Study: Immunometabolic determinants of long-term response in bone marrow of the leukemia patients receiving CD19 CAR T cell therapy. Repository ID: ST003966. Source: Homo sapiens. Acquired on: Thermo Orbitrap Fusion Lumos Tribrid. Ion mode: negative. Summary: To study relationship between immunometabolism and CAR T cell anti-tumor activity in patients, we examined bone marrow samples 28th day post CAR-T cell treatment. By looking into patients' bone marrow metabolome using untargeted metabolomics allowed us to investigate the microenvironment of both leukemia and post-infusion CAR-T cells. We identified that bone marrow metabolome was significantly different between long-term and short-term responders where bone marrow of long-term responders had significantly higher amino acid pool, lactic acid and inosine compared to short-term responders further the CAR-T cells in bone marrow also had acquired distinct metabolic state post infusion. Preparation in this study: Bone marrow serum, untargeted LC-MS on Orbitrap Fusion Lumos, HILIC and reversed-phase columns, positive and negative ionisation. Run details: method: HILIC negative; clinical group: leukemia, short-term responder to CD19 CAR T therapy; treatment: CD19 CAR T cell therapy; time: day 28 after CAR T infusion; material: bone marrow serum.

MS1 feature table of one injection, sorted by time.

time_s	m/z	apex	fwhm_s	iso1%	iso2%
534	487.1031	7.8e4	2	-	-
534	262.1044	7.7e4	2	-	-
534	213.0493	1.4e5	3	-	-
534	178.0721	8.4e4	3	-	-
535	138.9707	4.0e5	3	-	-
535	103.0401	3.8e5	156	-	-
535	253.0500	2.6e5	2	-	-
535	628.7296	2.5e5	2	-	-
535	267.0721	1.3e5	5	-	-
535	271.0642	7.9e4	4	-	-
535	116.9285	6.9e5	15	-	-
535	158.9391	2.1e5	6	-	-
535	341.9661	1.2e5	15	-	-
535	117.9286	8.8e4	14	-	-
536	128.0352	4.6e5	2	-	-
536	272.1728	8.1e4	3	-	-
537	168.0278	1.1e6	3	6	-
537	250.0309	5.9e5	5	8	-
537	228.0490	3.7e5	3	-	-
537	323.0974	3.1e5	3	11	-
537	135.0299	2.8e5	7	-	-
537	371.0008	2.7e5	2	-	-
537	111.0088	2.2e5	3	-	-
537	357.0353	1.8e5	3	-	-
537	345.0794	1.7e5	4	-	-
537	266.0048	1.3e5	3	-	-
537	168.9811	1.1e5	3	-	-
537	362.0708	1.1e5	2	-	-
537	229.0465	1.0e5	3	-	-
537	244.0139	8.7e4	3	-	-
537	114.0275	8.1e4	3	-	-
537	353.0376	7.8e4	2	-	-
538	267.0114	1.4e5	3	-	-
538	239.0343	1.4e5	2	-	-
538	103.0037	9.6e4	10	-	-
538	696.7738	1.9e5	3	76	-
538	332.0342	1.1e5	5	-	-
539	523.7269	3.2e5	2	54	-
539	171.0663	2.0e5	16	-	-
539	191.0674	1.8e5	3	-	-
539	661.2549	1.7e5	3	68	-
539	270.0030	5.4e5	19	9	36
539	160.0615	4.5e5	2	-	-
539	236.0776	2.3e5	2	-	-
539	438.1610	2.1e5	2	-	-
539	201.1357	1.7e5	5	-	-
539	182.0435	1.2e5	2	-	-
539	196.0544	9.6e4	15	-	-
540	273.1204	2.2e5	2	-	-
540	342.0431	1.9e5	5	-	-
540	331.1138	1.1e5	8	-	-
540	345.1294	1.0e5	5	-	-
540	427.1551	8.2e4	2	-	-
540	307.1148	1.9e5	3	-	-
540	93.0458	1.1e5	12	-	-
540	314.9281	9.4e4	6	-	-
540	258.0472	8.9e4	11	-	-
540	310.9021	8.6e4	5	-	-
541	232.9247	7.7e5	5	-	-
541	208.9346	3.9e5	5	-	-
541	154.9474	3.6e5	11	-	-
541	236.0654	2.9e5	11	10	-
541	210.9314	1.8e5	5	-	-
541	292.8916	1.7e5	5	-	-
541	254.9610	1.4e5	11	-	-
541	286.9120	1.3e5	4	-	-
541	256.9610	1.2e5	11	-	-
541	305.0232	1.2e5	12	-	-
541	232.9793	1.2e5	3	-	-
541	234.9211	1.1e5	9	-	-
541	233.9242	1.1e5	5	-	-
541	292.9459	8.6e4	5	-	-
542	217.0829	4.7e5	2	-	-
542	174.0520	3.5e5	2	-	-
542	239.0650	3.0e5	2	-	-
542	173.9575	1.5e5	11	20	-
542	279.0721	1.4e5	2	-	-
542	328.0275	9.9e4	8	-	-
542	286.9508	8.4e4	5	-	-
542	321.0685	8.3e4	2	-	-
543	188.0677	9.3e4	2	-	-
543	88.0404	5.9e5	4	-	-
543	236.0153	3.6e5	4	-	-
543	287.0497	1.8e5	2	-	-
543	115.0036	1.8e5	6	-	-
543	331.0138	1.4e5	2	-	-
543	214.0333	1.2e5	4	-	-
543	309.0818	1.1e5	4	-	-
543	318.0184	9.8e4	4	-	-
543	229.0118	8.8e4	2	-	-
543	331.0639	8.3e4	4	-	-
543	251.9891	8.0e4	3	-	-
544	352.9970	3.4e5	3	13	49
544	355.0884	3.1e5	5	15	-
544	147.0411	1.4e5	6	-	-
544	356.9929	1.1e5	4	-	-
544	374.9790	1.0e5	4	-	-
545	269.0755	7.8e4	2	-	-
545	186.1248	1.2e6	4	8	-
545	268.1279	2.7e5	3	10	-
